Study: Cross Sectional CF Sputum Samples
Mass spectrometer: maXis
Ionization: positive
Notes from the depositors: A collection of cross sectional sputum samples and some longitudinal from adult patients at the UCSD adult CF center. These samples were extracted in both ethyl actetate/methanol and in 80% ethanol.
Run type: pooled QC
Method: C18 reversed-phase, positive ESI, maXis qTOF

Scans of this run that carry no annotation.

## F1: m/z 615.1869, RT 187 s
#m/z 相対強度
337.1029 100
338.1075 41
301.0721 37
303.0667 17
302.0777 11
115.9300 10
442.8846 9
339.1126 9
462.0385 9
516.0330 9
158.1228 8
110.0602 8
463.0603 8
431.0002 8

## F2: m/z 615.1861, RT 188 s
#m/z 相対強度
337.1037 100
338.1047 25
301.0745 23
339.1045 10
89.9401 9
549.2310 8
317.1701 8
147.0764 7
371.0769 7
497.0143 6
340.1229 6
440.2063 6
214.0658 6
337.1605 6

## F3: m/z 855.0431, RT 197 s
#m/z 相対強度
314.9931 100
293.0127 46
315.9968 31
271.0310 27
619.0031 26
316.9931 20
310.9731 19
295.0121 18
637.0057 17
621.0012 16
619.9926 15
273.0255 14
601.0289 14
623.0256 14

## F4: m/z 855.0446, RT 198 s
#m/z 相対強度
314.9943 100
293.0128 57
618.9948 35
315.9951 25
316.9916 22
294.0199 20
606.9982 19
310.9882 17
637.0042 15
311.0203 15
308.9899 14
313.1577 12
333.0043 12
293.0557 11

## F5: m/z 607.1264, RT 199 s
#m/z 相対強度
337.1049 100
338.1084 30
314.9946 14
293.0145 13
362.9985 12
274.0284 11
360.9675 11
366.9977 11
565.3840 11
364.0180 11
174.9778 10
338.1635 10
272.0379 10
337.1965 10

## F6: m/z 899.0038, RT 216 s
#m/z 相対強度
328.9839 100
330.9814 35
307.0041 33
308.9981 27
346.9973 14
329.9900 13
648.9722 12
332.9753 11
646.9741 11
614.0010 10
327.0054 8
650.9422 8
286.0246 7
630.9786 7

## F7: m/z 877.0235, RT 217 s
#m/z 相対強度
306.9994 100
308.9966 45
328.9860 31
330.9770 25
456.8396 16
492.0057 16
325.0047 15
634.9794 13
701.7684 13
403.0256 13
478.9968 12
618.2530 12
597.7157 12
646.9882 12

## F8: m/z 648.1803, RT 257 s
#m/z 相対強度
333.0622 100
335.0596 51
334.0661 36
336.0648 19
337.1031 14
337.0624 4
338.1083 3
240.0039 2
351.0704 2
242.0006 2
333.9851 2
312.1208 1
288.7701 1
299.9015 1

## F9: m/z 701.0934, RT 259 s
#m/z 相対強度
355.0440 100
333.0608 52
356.0481 19
334.0605 8
385.0414 7
199.0069 5
335.0630 5
367.0399 5
357.0398 5
427.0639 5
318.6663 5
177.1091 4
312.0824 4
354.9612 4

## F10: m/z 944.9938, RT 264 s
#m/z 相対強度
333.0661 100
944.9862 92
315.1447 85
656.9246 83
680.7426 77
702.7062 77
349.2053 74
729.5701 71
825.7332 68
941.3027 65
874.9731 64
595.0699 57
736.9395 57
631.9058 56

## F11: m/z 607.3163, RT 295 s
#m/z 相対強度
278.1895 100
279.1942 27
146.0945 11
414.7998 11
115.9642 10
177.1103 9
91.0532 9
105.0670 9
124.0799 9
525.2817 9
244.1732 9
204.0894 9
393.2129 9
191.0802 9

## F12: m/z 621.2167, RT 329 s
#m/z 相対強度
322.1049 100
323.1064 16
322.1547 12
226.9349 11
326.2266 11
500.9224 11
281.9933 11
513.0479 11
350.8718 10
466.1583 9
305.9876 9
483.7819 9
181.1665 9
267.0478 9

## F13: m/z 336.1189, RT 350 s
#m/z 相対強度
336.1191 100
308.0873 16
175.0436 6
185.0860 6
195.0945 6
258.0771 5
266.1552 5
323.1746 5
286.1115 5
197.0096 4
270.1004 4
319.6961 4
277.1415 4
240.1333 4

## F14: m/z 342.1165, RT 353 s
#m/z 相対強度
268.0954 100
342.1164 44
328.0995 42
314.0860 36
286.1061 24
334.0939 22
269.0989 19
333.1079 18
335.0983 10
316.0833 10
294.1019 8
276.0900 8
319.0939 7
270.1061 6

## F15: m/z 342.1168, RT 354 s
#m/z 相対強度
268.0971 100
342.1165 63
328.1016 50
314.0858 45
334.0954 30
269.0985 20
286.1051 18
333.1107 17
316.0862 15
294.1006 14
319.0936 14
276.0903 10
298.0725 9
277.0930 9

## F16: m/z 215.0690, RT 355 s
#m/z 相対強度
212.1069 100
184.1145 43
157.0846 23
212.1312 23
213.0665 23
153.0447 22
157.1220 22
204.0922 21
192.0383 20
103.0049 20
109.0738 19
129.0715 18
134.0972 17
198.0824 16

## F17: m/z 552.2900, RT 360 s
#m/z 相対強度
336.1184 100
337.1232 26
337.0976 13
359.0399 8
184.0704 8
316.8410 8
334.1079 7
93.0720 7
367.9808 7
336.2188 7
360.8767 7
310.9242 7
327.9233 7
159.1819 6

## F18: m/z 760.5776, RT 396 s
#m/z 相対強度
184.0736 100
196.0536 12
184.1082 12
204.0753 12
760.5854 12
682.5544 12
328.8925 12
164.9289 11
292.9503 11
564.9825 11
183.0739 10
185.0724 10
264.2645 10
618.6046 10

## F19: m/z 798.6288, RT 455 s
#m/z 相対強度
184.0711 100
366.1451 17
324.8348 16
87.0992 15
176.0339 15
115.0732 15
262.9508 14
700.2687 14
150.8150 14
384.7560 14
294.9030 14
536.5034 13
755.4931 13
758.5149 13

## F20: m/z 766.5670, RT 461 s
#m/z 相対強度
184.0738 100
314.0871 19
146.9832 17
289.2871 14
111.1201 14
707.4838 14
135.0011 13
360.9486 12
452.9647 12
719.5002 12
186.0744 12
98.0799 11
233.0305 11
491.8649 11

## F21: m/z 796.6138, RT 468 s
#m/z 相対強度
184.0736 100
185.0772 17
726.5620 17
796.6219 15
611.5351 13
498.0481 12
193.0426 11
168.0712 10
521.5209 10
233.0212 9
395.9142 9
176.0868 9
422.7818 9
148.0352 9

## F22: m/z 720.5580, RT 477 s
#m/z 相対強度
184.0733 100
186.0772 18
361.2802 13
542.4898 12
335.2538 12
720.5539 11
361.2548 11
49.0054 11
439.1147 11
357.0054 10
164.0188 10
666.4674 10
177.0615 10
233.0215 10

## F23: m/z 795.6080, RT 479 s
#m/z 相対強度
184.0734 100
185.0762 22
195.0042 11
726.5648 10
109.1030 8
792.6002 8
341.9073 8
735.5285 8
135.0035 8
605.5374 8
119.0869 7
212.0869 7
733.5335 7
183.2112 7

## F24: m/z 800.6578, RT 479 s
#m/z 相対強度
184.0735 100
86.0966 11
185.0744 10
798.6270 8
577.6214 7
507.1125 7
132.9854 7
440.1900 7
233.9905 7
111.1201 6
661.8564 6
195.0002 6
302.8280 6
146.9753 6

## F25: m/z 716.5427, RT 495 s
#m/z 相対強度
184.0741 100
192.9571 13
293.1413 12
176.0711 12
577.5380 12
135.0198 12
344.9692 12
378.2685 12
281.1197 12
366.1609 11
138.8300 11
198.8725 11
122.1040 10
264.9278 10

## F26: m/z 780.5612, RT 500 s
#m/z 相対強度
184.0722 100
599.5021 14
146.9802 10
597.5057 10
666.4780 10
387.2861 10
512.3057 9
124.9999 8
87.0957 8
330.2932 7
86.0981 7
169.0675 7
230.8600 7
290.0115 7

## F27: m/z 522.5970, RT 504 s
#m/z 相対強度
522.5963 100
263.8834 16
212.0811 15
191.0260 14
177.0747 13
270.3062 13
293.9651 12
154.9740 11
258.1538 10
420.2307 10
135.0035 10
505.3279 10
321.1479 10
162.0541 9

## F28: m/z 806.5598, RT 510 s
#m/z 相対強度
184.0731 100
806.5616 21
748.5020 16
623.4943 15
104.1035 14
185.0821 14
543.5165 13
745.4865 12
664.5908 12
146.9793 12
522.2568 11
617.0289 11
719.4850 11
208.0047 10

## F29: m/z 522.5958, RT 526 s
#m/z 相対強度
522.5959 100
270.3244 10
322.8640 8
134.1340 7
382.3388 7
184.0706 6
418.6595 6
257.9432 6
111.1202 5
386.9041 5
208.9174 5
519.3035 5
518.3254 5
521.0264 5

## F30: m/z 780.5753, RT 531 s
#m/z 相対強度
184.0730 100
146.9801 12
599.4990 8
361.2755 8
723.4987 7
723.5605 6
54.9669 6
213.1595 6
577.5115 5
185.0870 5
86.0966 5
119.0869 5
387.3380 5
109.1133 5
